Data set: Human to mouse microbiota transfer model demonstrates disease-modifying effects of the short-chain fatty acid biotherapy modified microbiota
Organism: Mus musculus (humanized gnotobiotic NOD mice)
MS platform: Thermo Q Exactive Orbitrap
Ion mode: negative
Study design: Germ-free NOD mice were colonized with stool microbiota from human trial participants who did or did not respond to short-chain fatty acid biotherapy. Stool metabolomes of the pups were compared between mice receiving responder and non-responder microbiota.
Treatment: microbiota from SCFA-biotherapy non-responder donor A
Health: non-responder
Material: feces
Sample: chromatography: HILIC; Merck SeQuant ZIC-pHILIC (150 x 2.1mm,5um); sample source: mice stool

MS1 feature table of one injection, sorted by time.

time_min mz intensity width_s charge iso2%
4.44 208.628 1.3e6 14 - -
4.45 440.267 2.2e6 21 - -
4.45 394.231 1.9e6 17 - -
4.45 267.160 1.8e6 31 - -
4.45 392.183 1.5e6 11 - -
4.45 323.186 1.4e6 14 - -
4.47 279.292 2.4e6 11 - -
4.47 395.243 2.0e6 24 - -
4.47 327.253 1.9e6 12 - -
4.47 675.304 1.9e6 23 2 -
4.47 237.113 1.5e6 7 - -
4.47 532.302 1.5e6 14 - -
4.47 353.234 1.3e6 8 - -
4.48 511.326 1.4e6 6 - -
4.50 593.334 2.2e6 31 - -
4.50 365.233 2.0e6 20 - -
4.50 322.275 1.4e6 11 - -
4.53 474.366 2.2e6 31 - -
4.53 519.329 1.7e6 37 - -
4.54 516.287 1.7e6 7 - -
4.54 574.277 1.6e6 9 - -
4.54 439.180 1.3e6 14 - -
4.54 436.283 1.3e6 11 - -
4.54 473.329 1.3e6 8 - -
4.54 235.043 1.2e6 16 - -
4.54 500.271 1.1e6 8 - -
4.56 442.281 1.8e6 8 - -
4.56 293.067 1.5e6 8 - -
4.56 412.242 1.5e6 10 - -
4.56 496.270 1.4e6 7 - -
4.56 408.211 1.3e6 16 - -
4.58 490.219 2.0e6 32 - -
4.58 463.306 1.7e6 24 - -
4.58 264.640 1.6e6 21 - -
4.58 501.358 1.3e6 8 - -
4.58 942.511 1.1e6 5 - -
4.59 475.256 1.7e6 13 - -
4.59 472.208 1.4e6 20 - -
4.59 377.087 1.4e6 5 - -
4.61 303.091 2.1e6 9 - -
4.61 557.330 1.6e6 10 - -
4.61 594.277 1.5e6 6 - -
4.61 473.291 1.3e6 10 - -
4.62 129.056 2.5e6 7 - -
4.62 941.509 2.1e6 11 - -
4.62 619.382 1.9e6 13 - -
4.62 277.128 1.9e6 16 - -
4.62 242.090 1.8e6 24 - -
4.62 158.127 9.1e5 6 - -
4.64 115.076 2.2e6 10 - -
4.64 326.172 2.1e6 24 - -
4.64 283.189 1.7e6 7 - -
4.64 314.209 1.7e6 11 - -
4.64 169.087 1.5e6 22 - -
4.64 649.344 1.2e6 5 - -
4.64 92.065 1.1e6 17 - -
4.65 256.065 1.5e6 5 - -
4.67 561.307 1.4e6 15 - -
4.67 187.590 1.4e6 25 - -
4.67 377.198 1.2e6 13 - -
4.68 365.196 2.5e6 14 - -
4.68 309.146 2.2e6 15 - -
4.68 353.197 2.1e6 37 - -
4.68 323.162 2.1e6 17 - -
4.68 374.172 1.9e6 8 - -
4.68 416.246 1.7e6 14 - -
4.68 300.193 1.7e6 13 - -
4.68 355.212 1.7e6 8 - -
4.68 329.197 1.6e6 14 - -
4.68 285.207 1.5e6 17 - -
4.68 276.120 1.5e6 7 - -
4.68 225.161 1.4e6 25 - -
4.68 220.094 1.4e6 9 - -
4.68 218.112 1.4e6 8 - -
4.68 299.186 1.4e6 10 - -
4.68 261.135 1.4e6 9 - -
4.68 413.254 1.4e6 6 - -
4.68 405.160 1.3e6 7 - -
4.68 522.242 1.2e6 8 - -
4.68 271.192 1.1e6 7 - -
4.68 299.130 1.1e6 11 - -
4.70 213.113 2.4e6 10 - -
4.70 242.142 2.4e6 5 - -
4.70 417.249 2.4e6 5 - -
4.70 215.111 2.3e6 10 - -
4.70 341.659 2.3e6 4 - -
4.70 429.249 2.3e6 11 - -
4.70 389.253 2.3e6 7 - -
4.70 253.145 2.2e6 8 - -
4.70 349.141 2.2e6 10 - -
4.70 315.145 2.2e6 6 - -
4.70 271.129 2.2e6 14 - -
4.70 332.121 2.2e6 7 - -
4.70 381.192 2.0e6 7 - -
4.70 157.087 2.0e6 5 - -
4.70 653.338 2.0e6 5 - -
4.70 211.098 1.9e6 6 - -
4.70 120.012 1.9e6 8 - -
4.70 431.228 1.9e6 6 - -
4.70 428.211 1.8e6 5 - -
4.70 245.645 1.8e6 4 - -
4.70 236.623 1.7e6 5 - -
4.70 434.256 1.7e6 5 - -
4.70 241.134 1.7e6 19 - -
4.70 371.208 1.7e6 6 - -
4.70 241.146 1.7e6 8 - -
4.70 325.141 1.5e6 8 - -
4.70 443.229 1.5e6 5 - -
4.70 330.203 1.5e6 6 - -
4.70 403.233 1.5e6 7 - -
4.70 283.665 1.4e6 8 - -
4.70 405.191 1.4e6 16 - -
4.70 164.113 1.2e6 9 - -
4.70 129.092 1.2e6 15 - -
4.70 340.212 1.2e6 12 - -
4.70 335.223 1.1e6 17 - -
4.70 239.617 1.1e6 9 - -
4.70 280.140 1.0e6 6 - -
4.70 277.628 1.0e6 8 - -
4.70 193.070 9.6e5 7 - -
4.71 323.659 2.5e6 6 - -
4.71 223.615 2.5e6 5 - -
4.71 327.181 2.5e6 7 - -
4.71 324.159 2.4e6 7 - -
4.71 233.604 2.4e6 8 - -
4.71 227.084 2.4e6 6 - -
4.71 235.152 2.2e6 7 - -
4.71 369.192 2.2e6 9 - -
4.71 203.100 2.2e6 5 - -
4.71 539.252 2.0e6 6 - -
4.71 276.638 2.0e6 4 - -
4.71 425.187 2.0e6 8 - -
4.71 197.118 1.9e6 24 - -
4.71 272.136 1.9e6 5 - -
4.71 465.326 1.9e6 7 - -
4.71 389.195 1.9e6 11 - -
4.71 202.129 1.9e6 5 - -
4.71 128.084 1.8e6 5 - -
4.71 236.089 1.6e6 5 - -
4.71 207.113 1.6e6 8 - -
4.71 237.113 1.6e6 14 - -
4.71 199.586 1.6e6 5 - -
4.71 552.269 1.6e6 9 - -
4.71 208.592 1.6e6 6 - -
4.71 445.244 1.5e6 7 - -
4.71 185.118 1.5e6 7 - -
4.71 287.187 1.5e6 5 - -
4.71 209.118 1.5e6 9 - -
4.71 425.289 1.4e6 15 - -
4.71 368.216 1.4e6 10 - -
4.71 418.192 1.4e6 8 - -
4.71 461.291 1.4e6 19 - -
4.71 367.177 1.3e6 7 - -
4.71 187.097 1.2e6 11 - -
4.71 170.095 1.2e6 5 - -
4.71 655.302 1.2e6 7 - -
4.71 362.227 1.0e6 6 - -
4.73 163.105 2.5e6 7 - -
4.73 293.133 2.3e6 6 - -
4.73 202.076 2.2e6 5 - -
4.73 483.235 2.0e6 6 - -
4.73 244.606 1.9e6 5 - -
4.73 440.183 1.4e6 12 - -
4.73 201.113 1.4e6 10 - -
4.73 363.181 1.3e6 9 - -
4.73 241.099 1.1e6 7 - -
4.73 413.163 8.8e5 5 - -
4.74 232.642 2.0e6 6 - -
4.74 318.151 2.0e6 5 - -
4.74 266.127 1.7e6 7 - -
4.74 206.078 1.6e6 7 - -
4.74 264.623 1.6e6 7 - -
4.74 228.091 1.4e6 8 - -
4.76 503.249 1.3e6 5 - -
4.76 277.072 9.4e5 8 - -
4.77 219.588 8.0e5 8 - -
4.79 573.274 1.5e6 14 - -
4.79 654.801 9.9e5 12 - -
4.80 556.325 1.6e6 15 - -
4.80 567.256 7.0e5 5 - -
4.80 469.332 6.6e5 9 - -
4.80 239.112 5.5e5 5 - -
4.82 459.375 1.1e6 13 - -
4.82 512.269 7.7e5 15 - -
4.83 219.175 1.1e6 14 - -
4.83 619.381 8.7e5 5 - -
4.83 329.066 7.2e5 11 - -
4.83 477.358 7.1e5 6 - -
4.83 416.246 7.1e5 6 - -
4.83 463.342 6.9e5 8 - -
4.83 269.176 5.5e5 8 - -
4.85 472.351 1.3e6 12 - -
4.85 531.297 1.2e6 9 - -
4.85 304.118 8.1e5 7 - -
4.85 171.139 7.4e5 8 - -
4.85 397.260 6.5e5 5 - -
4.85 287.057 5.8e5 9 - -
4.86 362.171 8.5e5 6 - -
4.86 386.227 8.0e5 5 - -
4.86 359.280 6.0e5 6 - -
